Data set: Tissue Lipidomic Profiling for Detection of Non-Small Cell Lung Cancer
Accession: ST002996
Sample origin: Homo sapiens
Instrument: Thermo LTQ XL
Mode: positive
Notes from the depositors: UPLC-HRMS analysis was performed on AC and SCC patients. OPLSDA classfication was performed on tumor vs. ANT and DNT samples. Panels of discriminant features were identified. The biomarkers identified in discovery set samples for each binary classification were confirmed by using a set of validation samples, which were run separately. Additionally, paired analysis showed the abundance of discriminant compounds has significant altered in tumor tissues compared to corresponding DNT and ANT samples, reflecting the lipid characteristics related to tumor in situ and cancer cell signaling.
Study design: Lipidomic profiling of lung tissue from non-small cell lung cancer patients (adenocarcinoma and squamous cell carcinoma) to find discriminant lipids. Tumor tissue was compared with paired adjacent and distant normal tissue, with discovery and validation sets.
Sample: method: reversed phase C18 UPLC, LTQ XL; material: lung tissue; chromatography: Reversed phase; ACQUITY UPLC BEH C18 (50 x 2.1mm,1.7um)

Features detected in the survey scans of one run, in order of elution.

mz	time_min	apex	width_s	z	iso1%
428.3825	17.72	2.7e3	16	-	-
146.0814	17.72	2.6e3	7	-	-
772.6965	17.73	3.5e3	5	-	-
101.0704	17.73	3.1e3	17	-	-
434.3273	17.73	2.5e3	6	-	-
422.3032	17.73	2.3e3	10	-	-
197.2135	17.75	1.1e4	6	-	-
151.0970	17.75	2.5e3	9	-	-
199.1330	17.75	2.1e3	8	-	-
205.0864	17.77	2.9e4	4	-	-
909.7838	17.78	4.9e3	7	-	-
614.5684	17.78	1.7e3	11	-	-
904.8293	17.80	2.1e4	8	1	42
905.8321	17.80	1.5e4	8	1	24
199.1414	17.80	6.6e3	6	-	-
930.8450	17.80	5.1e3	10	-	-
246.1699	17.80	2.4e3	6	-	-
230.1752	17.80	2.2e3	8	-	-
68.7569	17.80	2.0e3	13	-	-
194.1169	17.80	2.0e3	10	-	-
878.8169	17.81	3.9e4	7	1	56
883.7684	17.81	5.1e3	8	-	-
429.7244	17.81	4.6e3	10	-	-
197.1346	17.81	2.7e3	9	-	-
788.8510	17.81	2.1e3	8	-	-
280.2633	17.81	1.8e3	9	-	-
89.8327	17.81	1.8e3	5	-	-
171.1505	17.83	7.1e3	13	-	-
117.1017	17.83	2.4e3	12	-	-
80.0780	17.83	2.3e3	6	-	-
186.0453	17.83	1.9e3	7	-	-
834.7994	17.86	3.1e3	10	-	-
862.8199	17.90	6.1e3	7	1	51
838.8157	17.90	1.8e3	4	-	-
836.8009	17.91	8.3e3	6	-	-
176.1083	17.91	2.0e3	7	-	-
